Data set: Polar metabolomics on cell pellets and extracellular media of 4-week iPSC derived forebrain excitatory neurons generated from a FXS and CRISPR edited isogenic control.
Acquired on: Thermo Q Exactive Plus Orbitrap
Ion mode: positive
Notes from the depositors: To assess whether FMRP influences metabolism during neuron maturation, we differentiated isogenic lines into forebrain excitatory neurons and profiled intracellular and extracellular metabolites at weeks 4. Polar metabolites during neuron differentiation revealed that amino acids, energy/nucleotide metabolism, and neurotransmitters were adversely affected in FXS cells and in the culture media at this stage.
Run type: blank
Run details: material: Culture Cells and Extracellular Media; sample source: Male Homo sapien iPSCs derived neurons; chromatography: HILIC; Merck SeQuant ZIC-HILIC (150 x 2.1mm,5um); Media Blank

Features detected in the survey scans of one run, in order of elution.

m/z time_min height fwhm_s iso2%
244.098 13.60 2.5e5 42 -
280.169 13.60 8.3e4 35 -
260.072 13.60 6.7e4 84 -
242.999 13.60 4.5e4 6 -
192.138 13.60 4.3e4 13 -
101.035 13.60 3.8e4 10 -
388.181 13.60 3.8e4 29 -
209.154 13.60 3.6e4 10 -
137.984 13.62 1.4e5 185 -
178.059 13.62 7.0e4 151 -
84.064 13.62 5.5e4 61 -
143.118 13.62 5.0e4 59 -
281.164 13.62 5.0e4 32 -
155.093 13.62 4.4e4 10 -
186.124 13.62 4.1e4 51 -
197.092 13.62 3.9e4 16 -
121.076 13.62 3.8e4 16 -
199.015 13.64 4.2e4 30 -
185.165 13.64 3.8e4 16 -
122.007 13.67 2.6e5 187 -
193.123 13.67 4.5e4 16 -
238.180 13.67 4.5e4 20 -
198.001 13.67 4.2e4 16 -
85.085 13.67 3.6e4 9 -
112.040 13.67 3.4e4 15 -
145.170 13.67 3.1e4 7 -
328.296 13.67 2.7e4 6 -
139.018 13.69 7.5e5 16 -
163.033 13.69 8.9e4 168 -
286.310 13.69 4.7e4 23 -
212.033 13.72 5.1e4 52 -
232.170 13.72 4.2e4 9 -
398.265 13.72 3.3e4 19 -
219.983 13.72 3.2e4 19 -
166.065 13.74 2.0e5 221 -
188.942 13.74 5.1e4 70 -
218.984 13.77 5.8e4 65 -
206.190 13.77 4.9e4 48 -
106.053 13.79 4.7e4 59 -
107.086 13.79 4.4e4 12 -
101.035 13.79 4.0e4 7 -
141.091 13.79 3.7e4 7 -
313.176 13.79 3.1e4 15 -
168.066 13.79 2.7e4 9 -
139.018 13.81 8.2e5 22 -
150.027 13.81 5.1e4 65 -
159.077 13.81 5.0e4 52 -
126.078 13.81 4.9e4 15 -
180.904 13.81 4.8e4 45 -
105.034 13.81 3.9e4 7 -
123.007 13.81 3.8e4 10 -
183.975 13.84 5.7e4 93 -
96.958 13.84 5.3e4 62 -
351.937 13.84 4.5e4 64 -
429.279 13.84 3.7e4 28 -
110.097 13.84 3.3e4 25 -
125.038 13.86 2.7e5 220 -
160.901 13.86 5.6e4 85 -
140.959 13.86 4.7e4 36 -
226.905 13.86 4.3e4 38 -
122.970 13.86 3.7e4 32 -
149.096 13.86 3.2e4 23 -
164.930 13.89 2.1e5 187 -
140.021 13.89 5.0e4 101 -
226.180 13.89 4.5e4 10 -
237.196 13.89 4.3e4 12 -
234.149 13.89 4.1e4 32 -
275.091 13.89 3.9e4 12 -
127.062 13.89 3.9e4 17 -
314.269 13.91 5.1e4 49 -
124.004 13.91 4.3e4 25 -
242.999 13.91 4.2e4 28 -
74.101 13.91 3.7e4 12 -
126.074 13.91 3.5e4 16 -
183.029 13.91 3.4e4 12 -
111.075 13.93 5.5e4 19 -
168.113 13.93 4.9e4 55 -
326.280 13.93 4.4e4 39 -
160.965 13.93 4.3e4 28 -
146.926 13.93 3.2e4 19 -
174.149 13.96 4.1e4 9 -
217.950 13.98 5.2e4 65 -
284.961 13.98 5.1e4 32 -
220.170 13.98 4.3e4 15 -
133.086 13.98 4.3e4 28 -
145.170 13.98 3.9e4 15 -
135.117 13.98 3.6e4 7 -
142.948 14.01 2.1e5 177 -
203.007 14.01 1.3e5 107 -
74.095 14.01 6.7e4 17 -
215.158 14.01 4.5e4 33 -
110.097 14.01 4.0e4 10 -
197.009 14.03 9.0e4 97 -
145.108 14.03 6.4e4 28 -
256.984 14.03 3.6e4 16 -
133.076 14.03 3.6e4 10 -
113.046 14.03 3.5e4 10 -
222.921 14.06 6.9e4 172 -
600.283 14.06 5.0e4 69 -
105.074 14.06 3.3e4 13 -
197.129 14.08 5.0e4 49 -
142.061 14.08 3.8e4 19 -
82.014 14.10 9.1e4 204 -
227.201 14.10 4.6e4 12 -
133.101 14.10 4.3e4 28 -
197.092 14.10 4.0e4 9 -
297.242 14.10 3.7e4 40 -
90.111 14.10 3.1e4 13 -
181.031 14.13 9.3e4 132 -
121.084 14.13 5.1e4 57 -
198.001 14.13 4.9e4 26 -
194.154 14.13 3.9e4 71 -
123.007 14.13 3.7e4 7 -
121.076 14.13 3.5e4 9 -
184.920 14.15 5.0e4 22 -
123.081 14.15 4.5e4 46 -
115.076 14.15 4.1e4 10 -
274.057 14.15 4.1e4 39 -
167.118 14.18 5.1e4 32 -
105.034 14.18 4.4e4 12 -
196.126 14.18 4.1e4 25 -
254.175 14.18 3.7e4 7 -
124.041 14.20 2.4e5 229 -
187.945 14.20 5.6e4 36 -
178.036 14.20 5.3e4 88 -
216.123 14.20 4.4e4 42 -
113.060 14.20 4.2e4 19 -
218.955 14.20 3.9e4 16 -
180.138 14.20 3.9e4 15 -
136.112 14.22 6.2e4 45 -
146.926 14.22 4.1e4 7 -
211.097 14.22 3.6e4 7 -
213.149 14.22 3.4e4 10 -
75.064 14.22 3.3e4 15 -
157.989 14.25 5.0e4 42 -
162.076 14.25 4.9e4 55 -
358.233 14.25 3.9e4 13 -
164.921 14.25 3.8e4 15 -
165.077 14.25 3.4e4 16 -
268.893 14.27 5.5e4 64 -
159.100 14.27 4.8e4 41 -
90.111 14.27 3.4e4 7 -
88.074 14.30 4.3e4 10 -
235.180 14.30 4.1e4 12 -
234.149 14.30 3.8e4 10 -
99.100 14.30 3.6e4 17 -
429.278 14.32 3.9e4 16 -
192.175 14.32 3.7e4 30 -
110.097 14.35 3.5e4 12 -
214.144 14.35 3.1e4 14 -
124.044 14.37 9.7e4 217 -
105.070 14.37 4.3e4 14 -
178.086 14.39 3.9e4 26 -
400.244 14.39 3.7e4 10 -
213.123 14.42 4.9e4 22 -
208.170 14.42 4.9e4 43 -
284.207 14.42 4.2e4 48 -
150.078 14.42 4.1e4 16 -
200.165 14.44 4.8e4 61 -
286.310 14.44 4.4e4 23 -
121.076 14.44 4.3e4 13 -
127.098 14.44 3.9e4 17 -
173.117 14.44 3.6e4 16 -
186.961 14.47 7.4e4 223 -
453.343 14.47 6.1e4 91 -
187.108 14.47 5.0e4 33 -
237.196 14.47 4.7e4 45 -
122.970 14.47 4.2e4 9 -
133.086 14.47 4.0e4 6 -
176.092 14.49 4.3e4 16 -
226.904 14.49 4.1e4 36 -
132.150 14.49 3.7e4 13 -
230.175 14.49 3.3e4 12 -
151.035 14.51 7.2e4 218 -
284.961 14.51 5.4e4 32 -
215.158 14.51 5.4e4 20 -
141.091 14.51 4.3e4 19 -
235.181 14.51 4.0e4 16 -
140.959 14.51 3.4e4 19 -
232.181 14.51 3.2e4 17 -
117.091 14.54 5.1e4 94 -
111.044 14.54 4.6e4 14 -
217.191 14.54 4.1e4 19 -
135.117 14.54 3.8e4 17 -
199.015 14.54 3.3e4 10 -
97.992 14.56 2.4e5 197 -
202.918 14.56 7.7e4 169 -
161.999 14.56 6.4e4 177 -
398.265 14.56 5.1e4 19 -
162.113 14.56 5.1e4 16 -
272.186 14.56 4.8e4 38 -
75.064 14.56 4.4e4 10 -
140.038 14.59 6.9e4 153 -
192.138 14.59 6.5e4 56 -
178.098 14.59 6.4e4 162 -
582.273 14.59 6.2e4 81 -
165.077 14.59 6.0e4 56 -
137.107 14.59 5.7e4 29 -
241.180 14.59 5.3e4 69 -
200.237 14.59 4.4e4 14 -
